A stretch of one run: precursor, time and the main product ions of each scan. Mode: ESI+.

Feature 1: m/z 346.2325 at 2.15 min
ions <- data.frame(mz_array = c(86.0958, 87.0994, 110.0697, 112.0845, 129.1012, 130.0847, 136.0742, 146.1014, 155.0804, 165.0936, 166.0602, 171.1465, 188.0765, 199.1802, 200.1830, 209.0860, 215.1374, 239.1551, 309.0847),
  intensity_array = c(100, 7, 8, 7, 7, 5, 7, 5, 5, 5, 8, 6, 6, 19, 7, 5, 16, 5, 5))

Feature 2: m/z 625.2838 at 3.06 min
ions <- data.frame(mz_array = c(120.0799, 207.1125, 235.1071, 320.1240, 393.9695, 407.1560, 415.9709, 455.9893, 475.9925, 477.9892, 540.0068, 541.0112, 558.0146, 622.0289, 623.0316),
  intensity_array = c(3, 13, 5, 3, 3, 5, 2, 2, 3, 5, 13, 3, 4, 100, 30))

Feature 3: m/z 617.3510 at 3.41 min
ions <- data.frame(mz_array = c(86.0958, 101.0707, 143.1194, 171.1104, 187.1436, 188.1478, 197.1282, 201.1216, 215.1370, 229.1174, 231.1697, 258.1451, 269.9373, 272.1608, 286.1392, 287.1380, 289.9432, 331.9530, 351.9579, 369.1754, 371.2331, 387.1860, 388.1920, 393.9698, 413.9752, 455.9870, 457.9816, 472.2782, 475.9921, 477.9904, 482.2583, 500.2733, 540.0053, 558.0168, 614.3416, 617.3459),
  intensity_array = c(19, 5, 6, 4, 100, 10, 4, 14, 38, 5, 5, 7, 5, 9, 22, 5, 4, 5, 5, 5, 5, 48, 10, 11, 8, 11, 4, 13, 14, 16, 5, 12, 49, 21, 8, 9))

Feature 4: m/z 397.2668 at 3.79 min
ions <- data.frame(mz_array = c(84.0812, 86.0955, 109.0993, 120.0804, 129.1010, 131.0029, 136.0732, 137.0571, 149.0955, 166.1245, 177.1394, 178.1373, 179.0726, 184.0773, 209.0812, 215.1377, 223.1426, 224.1671, 226.1148, 227.1088, 231.0887, 244.1366, 267.1705, 333.1715, 341.1810, 343.2386, 360.2095, 361.2471, 362.2522, 378.2279, 379.2601, 380.2578, 397.2702),
  intensity_array = c(5, 12, 4, 5, 6, 4, 5, 4, 4, 5, 18, 7, 4, 4, 5, 4, 9, 4, 5, 4, 4, 4, 4, 5, 4, 14, 4, 49, 9, 4, 100, 22, 50))

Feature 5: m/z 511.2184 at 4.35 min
ions <- data.frame(mz_array = c(105.0678, 129.0981, 141.0216, 147.1131, 156.0753, 159.1185, 165.0901, 171.1006, 175.1118, 179.0695, 180.0748, 221.1283, 235.0927, 235.1327, 271.2039, 279.1563, 289.1719, 297.1429, 299.1993, 309.0985, 317.1747, 317.2107, 335.1848, 335.2315, 336.2507, 337.2474, 353.2356, 355.0995, 395.2520, 492.2598, 493.2378, 494.3197, 495.3335, 508.1811, 509.2349, 509.2695),
  intensity_array = c(4, 5, 4, 4, 4, 4, 5, 4, 4, 100, 15, 4, 5, 5, 7, 4, 4, 4, 7, 4, 12, 17, 4, 4, 5, 6, 3, 5, 8, 4, 4, 4, 4, 3, 6, 6))

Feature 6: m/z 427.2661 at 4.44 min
ions <- data.frame(mz_array = c(91.0528, 97.0643, 105.0691, 120.0850, 121.0642, 131.0839, 133.0615, 133.1019, 139.0751, 141.0649, 147.1151, 149.1305, 150.0881, 151.0748, 153.0513, 159.1153, 161.1320, 163.1109, 171.1169, 173.1283, 183.1150, 213.1588, 235.1326, 265.1912, 267.1311, 269.1381, 270.2131, 309.2596, 325.1860, 335.2175, 336.2170, 337.2546, 355.2640, 369.1971, 425.2474, 427.2671),
  intensity_array = c(5, 5, 6, 4, 4, 9, 5, 9, 5, 4, 10, 5, 4, 4, 4, 12, 7, 6, 6, 6, 4, 4, 6, 4, 4, 5, 4, 5, 4, 8, 5, 11, 10, 4, 10, 100))

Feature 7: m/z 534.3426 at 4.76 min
ions <- data.frame(mz_array = c(344.2224, 345.2294, 362.2328, 363.2348, 364.2372, 447.2414, 465.2502, 534.3401),
  intensity_array = c(12, 2, 100, 15, 3, 2, 4, 6))

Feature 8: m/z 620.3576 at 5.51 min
ions <- data.frame(mz_array = c(125.9913, 145.0601, 162.0215, 179.0477, 204.9746, 233.0589, 245.2260, 263.2356, 287.9457, 289.9414, 290.9252, 291.9384, 295.2622, 308.0926, 331.9525, 333.9467, 351.9603, 352.9441, 353.9606, 370.2808, 393.9697, 395.9676, 413.9794, 415.9750, 416.9573, 455.9875, 457.9856, 473.3020, 475.9932, 477.9890, 491.3175, 540.0075, 541.0169, 558.0161, 617.3226, 618.3486),
  intensity_array = c(5, 5, 16, 14, 4, 5, 7, 10, 5, 5, 4, 5, 4, 4, 12, 4, 9, 4, 4, 3, 17, 4, 13, 11, 4, 19, 6, 4, 18, 41, 4, 100, 9, 31, 3, 4))

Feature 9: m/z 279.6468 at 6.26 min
ions <- data.frame(mz_array = c(86.0966, 93.0681, 95.0863, 104.1053, 109.0981, 112.9915, 118.9203, 125.0004, 128.9840, 131.0024, 136.9309, 139.0314, 143.0829, 149.0109, 154.9408, 162.9459, 163.0152, 166.0635, 172.9513, 180.9578, 184.0727, 185.0511, 185.0779, 192.9543, 198.9668, 216.9758, 228.9741, 236.9834, 240.0972),
  intensity_array = c(14, 6, 5, 63, 5, 42, 25, 26, 7, 11, 33, 10, 5, 8, 25, 28, 9, 6, 14, 31, 100, 6, 11, 16, 27, 7, 12, 7, 10))

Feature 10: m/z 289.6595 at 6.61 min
ions <- data.frame(mz_array = c(86.0969, 93.0692, 95.0842, 100.9686, 104.1058, 107.0838, 112.9900, 121.0995, 124.9990, 146.9723, 156.9692, 166.0597, 170.9134, 178.9201, 178.9796, 180.9120, 180.9550, 181.0232, 184.0727, 188.9274, 192.9581, 195.9241, 196.9296, 206.9233, 206.9496, 208.9333, 214.9401, 222.9449, 228.9778, 237.9916, 240.0995, 240.9548, 252.9553, 256.0031, 270.9630, 274.0107),
  intensity_array = c(14, 13, 7, 7, 40, 7, 7, 9, 44, 15, 7, 11, 9, 7, 8, 12, 13, 18, 75, 10, 7, 7, 41, 17, 10, 7, 53, 9, 7, 100, 11, 10, 28, 90, 8, 25))

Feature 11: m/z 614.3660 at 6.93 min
ions <- data.frame(mz_array = c(95.0852, 99.0803, 122.0609, 125.0950, 137.0583, 140.0704, 146.9821, 147.0787, 158.0797, 176.0899, 177.0937, 181.0805, 184.0733, 193.0894, 220.0380, 273.9700, 276.0631, 283.9612, 291.9740, 294.0744, 341.3048, 342.3096, 343.3142, 436.3082, 487.2753, 488.2782, 495.2375, 542.3300, 546.3524, 547.3527, 560.3347, 561.3331, 599.3782, 611.3730, 612.3761, 614.3651),
  intensity_array = c(4, 3, 10, 3, 3, 22, 21, 3, 20, 16, 4, 5, 4, 3, 8, 5, 3, 4, 4, 8, 100, 24, 3, 3, 23, 4, 3, 12, 21, 7, 31, 4, 4, 4, 4, 3))

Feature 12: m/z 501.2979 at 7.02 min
ions <- data.frame(mz_array = c(120.9660, 176.9911, 195.0025, 341.3046, 342.3077, 381.2984, 443.2537, 461.2641, 462.2680, 477.2324),
  intensity_array = c(7, 3, 13, 37, 7, 4, 16, 100, 16, 3))

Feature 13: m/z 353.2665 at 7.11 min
ions <- data.frame(mz_array = c(81.0690, 90.9767, 91.0532, 93.0693, 95.0849, 109.1001, 131.0852, 133.1051, 135.1137, 159.1158, 187.1500, 261.2205, 353.2680),
  intensity_array = c(9, 7, 6, 11, 9, 5, 5, 5, 7, 6, 5, 11, 100))

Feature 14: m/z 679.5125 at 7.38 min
ions <- data.frame(mz_array = c(230.1342, 348.2420, 348.7432, 351.2504, 352.2536, 353.2563),
  intensity_array = c(3, 12, 5, 100, 21, 3))

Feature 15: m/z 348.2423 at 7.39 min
ions <- data.frame(mz_array = c(79.0527, 81.0693, 91.0551, 93.0707, 95.0828, 97.0650, 98.9752, 107.0855, 112.0281, 116.9901, 121.0335, 121.1020, 131.0009, 135.1160, 149.0127, 167.0226, 193.0845, 219.2099, 223.0478, 224.0487, 230.1344, 237.2191, 291.1508, 293.1786, 294.1813, 297.1702, 311.1886, 311.2534, 312.1914, 313.1959, 315.1859, 329.1620, 329.1992, 330.2019, 331.2052),
  intensity_array = c(2, 2, 2, 4, 2, 4, 4, 3, 3, 2, 3, 4, 34, 5, 18, 5, 2, 5, 16, 3, 7, 5, 2, 55, 10, 2, 100, 2, 17, 4, 2, 3, 43, 7, 2))

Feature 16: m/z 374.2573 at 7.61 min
ions <- data.frame(mz_array = c(81.0699, 91.0536, 93.0721, 95.0854, 98.9744, 107.0861, 109.1001, 110.1031, 112.0287, 112.9904, 119.0855, 121.0319, 121.1007, 123.1168, 131.0007, 132.0048, 147.1171, 149.0101, 153.0037, 161.1299, 163.1462, 167.0228, 197.1177, 206.1240, 223.0489, 245.2250, 263.2366, 319.1946, 320.1984, 337.2046, 337.2790, 338.2078, 339.2155, 341.2009, 355.2162, 356.2148),
  intensity_array = c(8, 5, 4, 5, 3, 4, 4, 3, 3, 2, 2, 2, 4, 5, 52, 3, 4, 20, 2, 5, 2, 11, 8, 7, 6, 3, 9, 56, 10, 100, 3, 19, 4, 3, 14, 3))

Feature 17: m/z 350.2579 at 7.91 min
ions <- data.frame(mz_array = c(81.0700, 95.0864, 98.9755, 112.0268, 119.0849, 131.0012, 133.1046, 134.9893, 145.1007, 149.0106, 150.0138, 167.0213, 181.0847, 191.0230, 191.1053, 197.0093, 223.0483, 231.1430, 235.0429, 239.2331, 264.2692, 293.1358, 295.1944, 296.2006, 313.2039, 314.2065, 316.2090, 317.2169, 331.2159, 332.2177, 333.2252),
  intensity_array = c(6, 9, 5, 27, 4, 60, 5, 5, 4, 27, 5, 12, 7, 5, 5, 5, 22, 16, 5, 5, 5, 12, 83, 19, 100, 18, 4, 5, 88, 12, 7))

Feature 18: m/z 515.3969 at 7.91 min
ions <- data.frame(mz_array = c(95.0855, 97.1023, 112.0279, 121.0334, 123.0416, 131.0009, 137.0552, 149.0136, 167.0231, 181.0865, 193.0843, 197.0796, 223.0483, 231.1414, 239.2370, 240.1485, 256.2639, 257.2725, 283.2630, 295.1939, 313.2055, 313.2745, 314.2131, 331.2156, 332.2177, 349.2264, 350.2571, 350.7600, 351.2596, 359.2641, 367.1951, 387.2426, 388.2467, 405.2542, 406.2526, 512.4980),
  intensity_array = c(7, 5, 26, 9, 13, 16, 5, 12, 6, 5, 4, 5, 35, 69, 5, 10, 7, 4, 6, 33, 32, 14, 7, 56, 13, 7, 100, 45, 10, 5, 5, 42, 6, 10, 4, 5))

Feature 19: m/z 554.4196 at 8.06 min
ions <- data.frame(mz_array = c(81.0709, 83.0860, 93.0696, 95.0849, 107.0855, 109.1021, 112.0281, 121.0324, 121.1000, 131.0006, 135.1167, 149.0108, 149.1321, 167.0208, 198.1259, 207.1321, 223.0487, 244.1507, 245.1510, 253.1557, 321.2085, 322.2155, 339.2208, 339.2906, 340.2243, 340.2969, 357.2320, 358.2335, 376.2725, 376.7744, 377.2760, 377.7741, 378.2690, 395.2449, 396.2594, 413.2583),
  intensity_array = c(3, 4, 3, 3, 3, 3, 6, 3, 4, 9, 3, 6, 2, 3, 3, 14, 13, 41, 2, 3, 24, 4, 49, 8, 6, 3, 14, 3, 100, 50, 14, 3, 3, 6, 3, 5))

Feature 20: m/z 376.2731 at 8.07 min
ions <- data.frame(mz_array = c(81.0695, 83.0870, 93.0707, 95.0863, 107.0823, 109.0977, 112.0263, 112.9908, 121.0321, 121.0995, 131.0005, 135.1187, 149.0101, 149.1338, 167.0206, 207.1305, 223.0487, 244.1496, 247.2415, 265.2529, 269.1433, 321.2088, 322.2156, 323.2111, 339.2204, 339.2934, 340.2234, 341.2198, 343.2158, 357.2314, 358.2360),
  intensity_array = c(6, 2, 2, 6, 2, 3, 13, 3, 4, 11, 35, 6, 14, 7, 6, 5, 15, 6, 5, 5, 2, 58, 16, 2, 100, 2, 15, 3, 2, 38, 9))

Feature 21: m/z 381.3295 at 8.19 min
ions <- data.frame(mz_array = c(111.0373, 125.0979, 127.0311, 129.0473, 145.0430, 193.0801, 223.0963, 363.3208, 364.3217, 365.3009, 381.3302),
  intensity_array = c(9, 5, 6, 22, 16, 6, 4, 19, 5, 8, 100))

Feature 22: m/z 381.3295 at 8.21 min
ions <- data.frame(mz_array = c(111.0362, 112.0396, 113.0147, 115.0144, 127.0321, 129.0462, 145.0430, 184.0730, 193.0850, 363.3207, 364.3216, 365.2978, 381.3292),
  intensity_array = c(14, 5, 13, 5, 20, 18, 25, 6, 6, 15, 10, 11, 100))

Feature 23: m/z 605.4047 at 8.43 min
ions <- data.frame(mz_array = c(90.9769, 104.1059, 140.0677, 151.0737, 165.0903, 166.0927, 177.0905, 179.1039, 184.0735, 191.1083, 200.9508, 205.1231, 226.9494, 341.1263, 342.1229, 381.1559, 393.2559, 423.3901, 429.3718, 430.3756, 487.2726, 543.3418, 602.4098, 603.4073, 605.4081),
  intensity_array = c(5, 19, 4, 4, 100, 18, 7, 6, 55, 6, 24, 24, 6, 54, 12, 10, 5, 6, 8, 8, 4, 8, 4, 12, 16))

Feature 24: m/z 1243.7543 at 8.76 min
ions <- data.frame(mz_array = c(126.0544, 138.0534, 144.0632, 168.0647, 186.0755, 204.0864, 205.0900, 366.1387, 367.1436, 368.1447, 518.4900, 536.5036),
  intensity_array = c(5, 4, 2, 3, 23, 53, 3, 100, 15, 3, 2, 6))

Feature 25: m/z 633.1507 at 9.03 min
ions <- data.frame(mz_array = c(93.0325, 123.0423, 158.9648, 181.0835, 195.0969, 197.0790, 225.0713, 226.8745, 226.9496, 355.0749, 357.0697, 358.0659, 631.4813, 633.1498),
  intensity_array = c(2, 4, 2, 4, 1, 2, 1, 2, 8, 4, 4, 2, 2, 100))

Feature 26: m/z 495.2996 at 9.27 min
ions <- data.frame(mz_array = c(83.0593, 90.9767, 123.0419, 137.0564, 158.9628, 179.0666, 181.0811, 184.0719, 184.8897, 226.9513, 235.1323, 293.1375, 360.3233, 493.2328, 495.3007),
  intensity_array = c(3, 14, 10, 4, 10, 3, 6, 11, 11, 16, 4, 4, 3, 9, 100))

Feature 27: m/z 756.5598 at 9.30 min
ions <- data.frame(mz_array = c(184.0729, 185.0782, 216.9224, 226.9496, 756.5599),
  intensity_array = c(8, 1, 1, 1, 100))

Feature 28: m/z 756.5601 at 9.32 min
ions <- data.frame(mz_array = c(184.0729, 226.9496, 502.3346, 756.5603),
  intensity_array = c(7, 1, 1, 100))

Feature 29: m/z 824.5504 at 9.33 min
ions <- data.frame(mz_array = c(86.0922, 146.9804, 158.9639, 181.0860, 184.0722, 190.9227, 200.9524, 216.9196, 226.9495, 352.9060, 362.9248, 378.9141, 502.2565, 538.2947, 623.4982, 640.5999, 645.4840, 646.4865, 756.5596, 757.4406, 757.5641, 758.5703, 762.5750, 769.4770, 770.4708, 778.5498, 821.5652, 822.5916),
  intensity_array = c(3, 6, 3, 3, 18, 2, 3, 5, 7, 3, 2, 3, 3, 2, 4, 3, 23, 10, 100, 2, 50, 12, 3, 17, 4, 3, 4, 3))

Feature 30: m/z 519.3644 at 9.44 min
ions <- data.frame(mz_array = c(90.9763, 123.0418, 173.0185, 184.8860, 225.1089, 226.1127, 252.8757, 255.1200, 403.2952, 517.3651, 517.4562, 519.3570),
  intensity_array = c(9, 6, 5, 7, 100, 21, 6, 5, 5, 19, 5, 19))

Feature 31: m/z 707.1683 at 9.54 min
ions <- data.frame(mz_array = c(184.0730, 185.0763, 186.0769, 200.9514, 226.9532, 643.5310, 705.5189, 707.1695),
  intensity_array = c(100, 8, 2, 4, 4, 3, 3, 39))

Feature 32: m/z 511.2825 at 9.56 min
ions <- data.frame(mz_array = c(90.9769, 102.0912, 123.0406, 137.0565, 142.9382, 144.9329, 158.9627, 160.9473, 179.1037, 181.0806, 193.0806, 195.0979, 197.0776, 209.0779, 256.2650, 283.2652, 311.2975, 383.2119, 508.3337, 508.5863, 509.2524, 511.2790),
  intensity_array = c(4, 2, 4, 2, 100, 3, 3, 3, 2, 3, 3, 2, 3, 3, 10, 8, 2, 2, 2, 2, 8, 3))

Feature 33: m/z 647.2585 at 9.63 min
ions <- data.frame(mz_array = c(115.9618, 142.9379, 164.9197, 166.9169, 195.9211, 197.0782, 231.9458, 232.9070, 264.8416, 511.2855, 644.5246, 645.4630),
  intensity_array = c(2, 27, 100, 4, 2, 2, 2, 30, 2, 2, 3, 4))

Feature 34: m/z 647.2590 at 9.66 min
ions <- data.frame(mz_array = c(115.9630, 123.0416, 137.0581, 142.9377, 164.9197, 166.9158, 200.9523, 213.9300, 226.9516, 232.9074, 236.9456, 511.2801, 644.4885, 645.4228, 645.5070),
  intensity_array = c(3, 2, 2, 18, 100, 4, 3, 5, 3, 37, 2, 2, 2, 2, 5))

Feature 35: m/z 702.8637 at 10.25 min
ions <- data.frame(mz_array = c(90.9769, 123.0414, 137.0577, 158.9633, 181.0845, 184.0729, 193.0805, 200.9509, 209.0760, 216.9205, 218.9217, 226.9513, 227.9517, 228.9541, 243.9425, 267.1172, 294.9405, 362.9234, 430.9104, 641.5853, 699.4597, 699.5014, 699.5746, 700.5005, 700.5961),
  intensity_array = c(6, 2, 2, 21, 2, 8, 2, 6, 4, 7, 5, 100, 3, 2, 2, 2, 6, 14, 6, 2, 3, 4, 3, 4, 3))

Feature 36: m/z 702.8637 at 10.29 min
ions <- data.frame(mz_array = c(80.9481, 90.9771, 123.0412, 137.0582, 158.9632, 179.0669, 181.0837, 184.0723, 197.0771, 200.9539, 209.0745, 216.9216, 218.9189, 226.9510, 227.9527, 235.1315, 237.1082, 251.1224, 271.1100, 280.8953, 294.9387, 319.1871, 353.1882, 362.9260, 363.9295, 370.8774, 430.9189, 578.8209, 699.3997, 699.4844, 699.5485, 699.9933, 700.3359, 700.4850, 700.6143),
  intensity_array = c(2, 8, 3, 2, 29, 3, 3, 10, 3, 4, 3, 6, 4, 100, 5, 3, 4, 3, 3, 2, 8, 2, 2, 11, 2, 2, 9, 2, 4, 7, 4, 6, 2, 2, 4))

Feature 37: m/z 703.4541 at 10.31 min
ions <- data.frame(mz_array = c(90.9749, 123.0396, 158.9629, 179.0634, 184.0751, 193.0844, 200.9486, 216.9208, 218.9195, 226.9515, 227.9534, 232.9052, 237.1104, 267.1198, 294.9365, 362.9245, 430.9115, 578.5069, 699.9935, 700.4845, 700.5391, 701.4073, 701.4923, 701.5373, 703.4528),
  intensity_array = c(7, 3, 21, 3, 9, 2, 5, 8, 3, 100, 4, 3, 3, 3, 6, 12, 6, 3, 5, 2, 2, 6, 4, 5, 85))

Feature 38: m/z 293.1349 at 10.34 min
ions <- data.frame(mz_array = c(90.9764, 123.0396, 158.9626, 179.0665, 195.0993, 226.9504, 233.0764, 235.0909, 235.1240, 237.1117, 291.1591, 293.1325),
  intensity_array = c(100, 4, 36, 4, 7, 4, 4, 5, 6, 16, 5, 12))

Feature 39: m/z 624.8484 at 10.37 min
ions <- data.frame(mz_array = c(90.9757, 158.9640, 181.0883, 200.9520, 216.9222, 218.9192, 226.9506, 352.8966, 455.9849, 475.9910, 477.9940, 540.0042, 541.0113, 558.0153, 622.0288, 623.0330),
  intensity_array = c(3, 10, 3, 5, 17, 6, 22, 2, 2, 2, 3, 7, 3, 5, 100, 15))

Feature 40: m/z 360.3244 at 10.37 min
ions <- data.frame(mz_array = c(90.9764, 123.0398, 158.9635, 226.9501, 341.2331),
  intensity_array = c(100, 5, 55, 21, 4))

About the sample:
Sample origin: Mus musculus
Instrument: maXis
Preparation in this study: Frozen tissue extracted with methanol-water (4:1); reverse phase C18 LC-MS/MS, positive electrospray, maXis II QTOF.
Medium: protein restricted
Sex: female
Latitude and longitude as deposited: 32.88 N, 117.23 W
Material: small intestine
Method: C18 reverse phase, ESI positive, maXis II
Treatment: gavage of labeled Tyr-CA
Extract: methanol-water (4:1)
Project: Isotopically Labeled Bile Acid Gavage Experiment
